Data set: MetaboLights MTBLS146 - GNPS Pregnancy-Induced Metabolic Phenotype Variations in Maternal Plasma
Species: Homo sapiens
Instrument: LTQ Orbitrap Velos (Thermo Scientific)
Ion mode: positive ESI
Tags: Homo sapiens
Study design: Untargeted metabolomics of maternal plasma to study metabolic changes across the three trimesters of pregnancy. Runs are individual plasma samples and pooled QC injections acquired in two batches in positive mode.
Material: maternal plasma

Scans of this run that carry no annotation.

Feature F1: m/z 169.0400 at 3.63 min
|m/e|Relative intensity|
|:-:|:-:|
|141.0594|999|
|152.0332|339|
|151.0993|183|
|126.0577|92|
|123.1449|75|
|127.1601|55|
|125.1549|53|
|137.1624|41|

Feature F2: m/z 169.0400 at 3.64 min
|m/e|Relative intensity|
|:-:|:-:|
|141.0378|999|
|152.0239|356|
|151.0575|166|
|126.0690|108|
|123.0928|76|
|127.0716|71|
|125.0564|45|
|109.0898|42|
|137.0104|41|

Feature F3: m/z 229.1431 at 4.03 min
|m/e|Relative intensity|
|:-:|:-:|
|211.1518|999|
|147.0996|455|
|129.1018|420|
|142.0939|200|
|193.1298|118|
|111.0943|66|
|141.0512|52|

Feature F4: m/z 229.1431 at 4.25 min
|m/e|Relative intensity|
|:-:|:-:|
|211.1222|999|
|147.0817|451|
|129.1011|350|
|142.1151|204|
|193.1165|112|
|111.0777|68|
|141.1240|48|
|83.1108|42|

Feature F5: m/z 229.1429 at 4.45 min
|m/e|Relative intensity|
|:-:|:-:|
|211.1215|999|
|147.0481|454|
|129.1033|375|
|142.1304|145|
|193.1140|124|
|111.0769|67|
|83.0906|46|
|141.1306|46|

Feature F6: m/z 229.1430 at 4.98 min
|m/e|Relative intensity|
|:-:|:-:|
|211.1034|999|
|147.0540|443|
|129.1025|390|
|142.1057|153|
|193.0939|127|
|111.0705|80|
|141.0924|47|

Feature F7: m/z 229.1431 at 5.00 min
|m/e|Relative intensity|
|:-:|:-:|
|211.1672|999|
|147.1050|422|
|129.1015|393|
|142.1487|131|
|193.1479|118|
|111.1344|74|
|141.1685|40|

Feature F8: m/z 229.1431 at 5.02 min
|m/e|Relative intensity|
|:-:|:-:|
|211.1342|999|
|147.0622|443|
|129.1031|374|
|193.1031|131|
|142.1088|129|
|111.1110|73|
|83.1142|49|
|141.1501|41|

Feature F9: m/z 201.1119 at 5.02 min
|m/e|Relative intensity|
|:-:|:-:|
|183.1030|999|
|129.1013|975|
|111.1109|306|
|147.0485|75|

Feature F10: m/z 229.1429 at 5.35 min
|m/e|Relative intensity|
|:-:|:-:|
|211.1774|999|
|147.0923|426|
|129.1010|354|
|142.1447|132|
|193.1473|112|
|111.1168|69|
|141.1665|50|

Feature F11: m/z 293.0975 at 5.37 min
|m/e|Relative intensity|
|:-:|:-:|
|132.1607|999|
|247.1456|626|
|249.0585|65|
|275.2195|48|

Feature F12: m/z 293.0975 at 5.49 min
|m/e|Relative intensity|
|:-:|:-:|
|132.1470|999|
|247.1531|647|
|249.0719|67|
|275.2468|47|
